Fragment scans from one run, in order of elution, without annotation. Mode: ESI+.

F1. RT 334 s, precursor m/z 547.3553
210.036 30
237.276 58
243.012 33
293.230 44
311.253 31
403.003 38
447.489 67
461.296 54
475.183 33
487.235 999
488.451 189
489.331 87
491.259 77
502.655 32
503.315 42
511.238 48
529.340 796
530.361 813
531.277 38
538.276 187

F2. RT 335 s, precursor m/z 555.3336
349.086 103
355.210 296
356.116 214
449.201 177
462.057 129
480.929 93
483.423 97
486.960 740
487.950 129
488.789 140
493.058 999
493.727 338
495.183 287
496.156 141
497.073 178
504.862 96
519.602 108
525.066 98
537.321 609
538.434 214
542.905 297
546.862 277

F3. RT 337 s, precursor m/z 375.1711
263.047 477
319.109 999
375.172 616

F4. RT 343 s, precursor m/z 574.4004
221.184 87
229.822 57
337.786 56
364.785 75
366.962 65
381.298 62
400.705 59
425.505 86
433.800 56
440.112 50
466.695 59
488.147 107
497.412 88
502.773 61
520.352 665
521.025 66
524.728 999
548.521 121
556.369 175
557.352 277
559.224 123
565.520 50

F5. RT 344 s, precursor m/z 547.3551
311.240 35
403.352 49
432.226 46
447.465 66
457.299 39
475.162 239
476.197 64
487.257 666
488.245 139
491.082 34
529.380 627
530.480 394
538.210 999
538.936 452

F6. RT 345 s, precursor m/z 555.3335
255.155 186
297.330 294
299.178 262
333.152 178
355.207 865
356.166 335
369.238 189
383.185 192
423.114 203
424.324 209
439.133 351
445.715 199
457.216 235
474.341 281
487.340 999
493.714 486
497.193 186
519.406 179
536.369 192
537.493 275
538.528 510
546.888 835

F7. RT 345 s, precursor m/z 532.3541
319.109 35
375.172 999
431.234 866
487.297 312
532.355 55

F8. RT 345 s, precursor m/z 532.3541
431.193 257
487.289 999

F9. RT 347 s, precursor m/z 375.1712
263.047 472
319.109 999
375.172 626

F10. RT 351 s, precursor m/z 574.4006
199.059 67
220.852 56
292.166 54
319.349 60
353.183 73
364.993 57
412.114 122
425.134 123
466.815 111
477.477 67
487.394 296
488.375 476
491.835 109
497.195 114
515.345 123
517.293 67
520.608 173
524.649 518
546.516 67
548.449 67
556.307 881
557.375 999

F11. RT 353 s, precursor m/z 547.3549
293.123 32
428.369 48
475.399 255
476.154 60
481.357 36
487.350 733
488.312 196
528.914 100
529.617 146
530.372 284
533.119 53
537.813 261
538.572 999

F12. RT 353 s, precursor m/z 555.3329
232.239 182
341.349 169
356.096 173
386.731 156
425.250 127
447.129 245
451.053 209
467.452 198
487.272 999
497.372 513
499.376 351
511.317 247
517.080 238
523.419 218
525.352 722
536.232 143
537.451 484
538.520 271
543.804 226
545.948 128
546.922 392
548.857 202

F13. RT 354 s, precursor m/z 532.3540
431.207 237
487.242 999
514.681 34
515.346 719

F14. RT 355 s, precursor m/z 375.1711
263.047 464
319.109 999
375.172 599

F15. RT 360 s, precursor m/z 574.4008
273.994 37
467.263 86
472.108 45
473.107 80
481.111 999
481.826 323
488.316 32
501.553 70
507.591 87
565.217 44

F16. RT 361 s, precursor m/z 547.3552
175.090 152
219.183 288
319.235 240
320.295 202
363.170 388
364.279 361
383.355 227
407.264 170
408.443 306
427.304 170
431.309 178
451.456 147
452.479 236
479.205 368
487.228 837
488.284 468
502.973 120
529.253 869
530.293 999
533.116 159
538.076 339
538.880 240

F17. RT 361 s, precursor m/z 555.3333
208.167 117
295.211 88
341.246 305
342.167 398
391.219 123
393.337 127
410.999 175
417.108 86
423.764 181
477.067 80
487.340 524
488.051 267
488.970 294
495.249 314
499.259 720
518.414 107
525.480 236
529.125 85
536.754 102
537.524 999
538.443 528
546.902 315

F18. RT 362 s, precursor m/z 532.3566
121.065 34
165.091 48
233.190 48
277.216 98
319.109 41
375.172 999
403.232 34
431.234 863
487.297 321
532.355 55

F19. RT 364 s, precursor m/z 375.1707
263.047 489
319.109 999
375.172 616

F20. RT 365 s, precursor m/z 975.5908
319.109 150
320.113 104
375.172 943
376.175 999
377.178 348
431.234 277
432.238 402
433.241 151
487.298 36
488.301 65
489.303 35

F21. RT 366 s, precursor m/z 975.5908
263.098 51
319.049 94
320.074 86
375.112 491
376.122 461
377.105 140
431.167 351
432.199 431
433.148 163
487.274 739
488.262 999
489.249 484

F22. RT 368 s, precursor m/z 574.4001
466.938 42
481.073 999
481.907 299
487.362 30
488.282 31
507.482 124
565.289 79

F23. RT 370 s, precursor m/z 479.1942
339.150 146
367.084 47
369.168 73
391.093 36
423.130 999
447.145 295

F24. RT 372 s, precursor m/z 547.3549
219.163 95
341.038 40
359.412 42
427.125 46
431.194 32
462.314 46
469.143 286
475.001 38
479.152 725
480.770 286
485.502 54
487.195 999
488.266 241
489.294 39
491.238 106
515.083 296
528.738 36
529.365 230
530.282 521
533.239 31
536.003 40
538.475 175

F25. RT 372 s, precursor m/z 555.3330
90.063 34
102.067 282
124.081 141
131.070 81
133.086 999
134.089 111
155.099 50
177.112 349
221.138 63

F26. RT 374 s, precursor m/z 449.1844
146.984 91
165.011 32
242.980 999
392.112 40
393.077 105
417.129 263

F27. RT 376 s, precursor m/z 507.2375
102.067 227
103.039 206
124.081 151
131.070 49
133.086 999
146.094 77
155.099 145
175.096 47
177.112 446
199.124 87
221.138 104
309.192 32

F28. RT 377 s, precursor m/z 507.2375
400.048 370
400.853 67
406.199 72
414.739 999
498.799 135

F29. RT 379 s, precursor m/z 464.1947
90.062 79
102.067 181
122.144 49
124.081 108
133.086 999
134.090 118
157.136 70
163.864 63
177.112 303
303.905 64
423.492 59

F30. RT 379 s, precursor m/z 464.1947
357.228 48
371.081 999
371.768 202
447.028 341
455.185 191
455.860 63

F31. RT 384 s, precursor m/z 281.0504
150.139 51
193.048 36
206.122 111
207.114 189
221.217 42
225.205 50
235.266 157
239.185 56
245.245 149
253.103 80
263.295 999
264.277 36
265.025 36
267.050 53

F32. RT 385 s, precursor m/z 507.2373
400.043 462
414.851 157
429.411 31
447.248 42
449.241 218
454.351 172
489.500 42
490.263 106
498.873 999

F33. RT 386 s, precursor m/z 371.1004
101.059 138
159.020 552
165.031 67
211.052 66
215.083 999
266.999 374
281.051 47
285.009 410
355.070 830

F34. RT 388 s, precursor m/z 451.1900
97.005 103
117.010 999
118.013 304
119.014 143
147.021 427
148.024 169
149.025 137
149.035 97
165.031 179
166.035 92
167.036 58
179.047 114
180.050 56
213.008 102
243.018 394
244.022 370
245.023 439
355.196 79
362.101 59
363.103 124
389.155 62
419.165 219

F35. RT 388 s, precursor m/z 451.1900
146.982 123
147.990 58
148.997 48
164.974 47
212.968 34
242.978 999
243.980 805
244.974 994
417.136 34
418.231 101
419.168 606

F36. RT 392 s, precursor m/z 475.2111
359.319 36
363.142 102
371.789 34
409.374 57
414.442 112
415.227 212
416.209 42
417.339 63
419.176 999
421.461 338
422.093 38
431.177 34
433.230 53
434.162 236
439.330 85
442.346 82
443.362 92
452.748 41
456.301 47
457.300 254
458.283 33
466.398 40

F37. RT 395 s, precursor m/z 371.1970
83.107 67
101.046 49
158.994 460
164.984 85
211.023 64
215.048 999
315.098 50
355.057 36

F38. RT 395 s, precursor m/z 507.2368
112.085 277
113.102 315
136.931 415
140.154 250
159.000 285
178.808 274
202.234 270
205.770 276
275.269 291
336.850 281
343.093 767
369.296 999
443.702 274
471.287 285

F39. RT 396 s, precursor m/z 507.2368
287.032 173
343.155 282
357.282 93
369.269 199
398.881 126
407.277 108
409.169 168
414.951 265
419.383 164
447.122 999
448.496 250
449.273 672
465.225 125
469.133 164
471.238 302
475.382 104
477.129 431
488.540 147
489.499 463
490.219 592
498.816 662
499.555 143

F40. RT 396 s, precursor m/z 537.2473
96.096 62
102.067 233
124.080 102
132.990 66
133.086 999
134.088 114
140.166 55
177.112 366
191.141 60
217.137 71
219.802 52
223.104 59
254.247 102
281.054 95
282.053 85
295.023 56
324.116 64
327.665 59
335.847 62
442.303 59
443.474 65
479.094 597

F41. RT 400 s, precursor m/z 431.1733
159.038 45
215.102 94
241.165 102
243.112 51
271.187 263
279.066 142
319.013 147
335.166 752
353.114 42
371.099 34
375.061 999
395.271 82
413.185 80

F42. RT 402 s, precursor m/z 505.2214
385.209 32
404.948 178
428.033 34
434.074 146
445.014 67
449.202 37
472.389 31
473.452 53
483.072 50
487.382 225
488.280 999
489.148 39

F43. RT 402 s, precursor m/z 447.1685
113.000 13
147.117 82
148.120 31
165.031 21
177.031 80
178.035 17
189.163 9
195.042 11
215.143 18
216.146 13
223.052 47
224.055 20
241.002 19
259.013 287
260.016 56
279.115 21
280.118 13
335.044 37
336.047 17
391.107 76
392.111 56
447.169 999

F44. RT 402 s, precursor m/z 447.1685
147.093 40
159.146 59
177.015 89
209.065 62
215.064 144
216.184 62
223.015 203
224.011 79
240.986 74
258.980 428
259.969 67
272.222 50
279.040 277
280.121 168
335.030 482
336.072 243
391.067 999
392.058 561

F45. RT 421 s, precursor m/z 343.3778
123.117 15
186.232 75
202.252 19
203.259 116
242.284 55
243.290 408
287.316 22
343.378 999

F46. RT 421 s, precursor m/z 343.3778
186.225 101
243.297 999
287.295 76

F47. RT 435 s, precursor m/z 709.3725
92.940 198
165.929 193
180.094 166
182.168 176
184.073 999
206.764 225
219.176 334
366.184 369
395.757 194
462.480 189
533.176 190
578.145 200
593.340 525
599.319 199

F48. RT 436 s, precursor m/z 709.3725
431.218 170
459.305 150
481.126 271
605.013 269
623.466 168
624.297 331
625.054 240
627.334 193
636.741 148
649.432 606
650.632 189
651.339 999
653.350 230
664.575 223
666.489 525
673.206 579
674.217 259
677.605 276
690.573 244
691.483 565
692.459 762
700.973 164

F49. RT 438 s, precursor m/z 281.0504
97.095 36
125.022 73
135.155 42
137.152 38
149.089 55
151.143 97
167.990 55
169.059 39
193.198 37
205.095 121
206.085 300
207.095 392
210.035 48
218.152 46
221.171 78
225.053 33
239.232 34
245.265 223
249.171 60
263.265 999
264.145 250
265.012 62

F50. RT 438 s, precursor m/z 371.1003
132.077 118
149.045 66
266.999 836
268.978 38
281.051 123
285.009 999
299.061 58
310.205 118
339.038 52
355.070 938

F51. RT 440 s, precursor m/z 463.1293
179.047 343
187.003 180
203.003 215
257.034 533
300.698 176
311.139 284
367.198 294
385.210 274
403.077 325
407.174 307
417.720 183
421.082 186
431.174 999
436.006 173

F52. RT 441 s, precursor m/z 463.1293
179.124 334
253.027 202
257.044 333
285.226 156
297.076 179
337.211 116
346.997 212
356.310 155
367.228 272
377.418 111
383.398 248
395.249 133
402.218 137
403.178 683
407.121 508
420.834 128
427.484 123
431.245 742
444.687 295
445.346 999
446.031 394
454.680 122

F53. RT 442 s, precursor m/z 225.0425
166.957 92
207.034 32
209.029 999
211.008 133

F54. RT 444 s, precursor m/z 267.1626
266.021 35
267.000 111
267.089 7
267.101 6
267.115 6
267.163 999
267.202 9
267.220 13
267.247 5
267.260 5

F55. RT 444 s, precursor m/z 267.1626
81.058 132
123.156 168
129.030 85
157.159 111
161.106 58
166.023 48
169.081 246
176.153 49
177.174 248
183.132 252
185.223 76
197.160 143
207.115 122
209.115 274
211.147 374
221.196 98
225.211 235
231.140 109
239.106 241
249.187 999
250.073 121
255.979 66

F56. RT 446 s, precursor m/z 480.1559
181.044 94
195.071 129
251.132 636
273.042 569
274.032 130
342.401 149
348.286 88
370.197 121
417.973 105
420.191 183
421.312 162
422.308 153
423.159 179
424.092 145
438.894 90
447.243 175
448.223 97
451.926 98
461.512 232
462.559 521
463.350 999
472.057 181

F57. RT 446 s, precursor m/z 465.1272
181.016 75
211.907 76
229.230 456
257.223 75
259.136 962
283.218 94
285.260 726
327.082 84
338.065 73
373.296 87
405.094 234
406.285 95
407.195 151
409.002 676
421.850 104
424.296 177
433.103 285
437.348 531
445.273 82
447.307 999
448.221 272
456.305 97

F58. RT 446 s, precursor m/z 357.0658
146.181 32
267.008 347
267.983 811
269.003 999
270.069 99
270.982 83
285.116 71
286.087 197
286.996 312
325.374 104
340.154 61
341.141 83

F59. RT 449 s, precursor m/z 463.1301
149.075 91
179.067 128
209.142 53
210.207 85
223.083 149
243.136 44
257.099 236
281.041 139
297.034 240
331.216 41
347.676 40
353.237 84
357.266 139
371.089 326
375.188 54
400.265 60
402.488 105
403.183 178
407.154 140
419.355 142
444.853 999
446.002 794

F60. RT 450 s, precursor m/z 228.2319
74.077 120
86.089 45
88.125 825
96.929 31
100.119 205
102.083 755
111.060 74
116.074 442
125.047 38
144.110 152
151.071 142
158.190 125
172.179 56
175.153 330
193.152 542
209.206 38
211.172 999
212.091 104
214.152 36

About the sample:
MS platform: LTQ Velos ETD
Preparation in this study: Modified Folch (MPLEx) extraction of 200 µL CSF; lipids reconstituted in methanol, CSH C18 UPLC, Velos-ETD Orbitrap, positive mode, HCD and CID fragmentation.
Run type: pooled QC
Method: lipidomics LC-MS/MS positive mode
Dataset: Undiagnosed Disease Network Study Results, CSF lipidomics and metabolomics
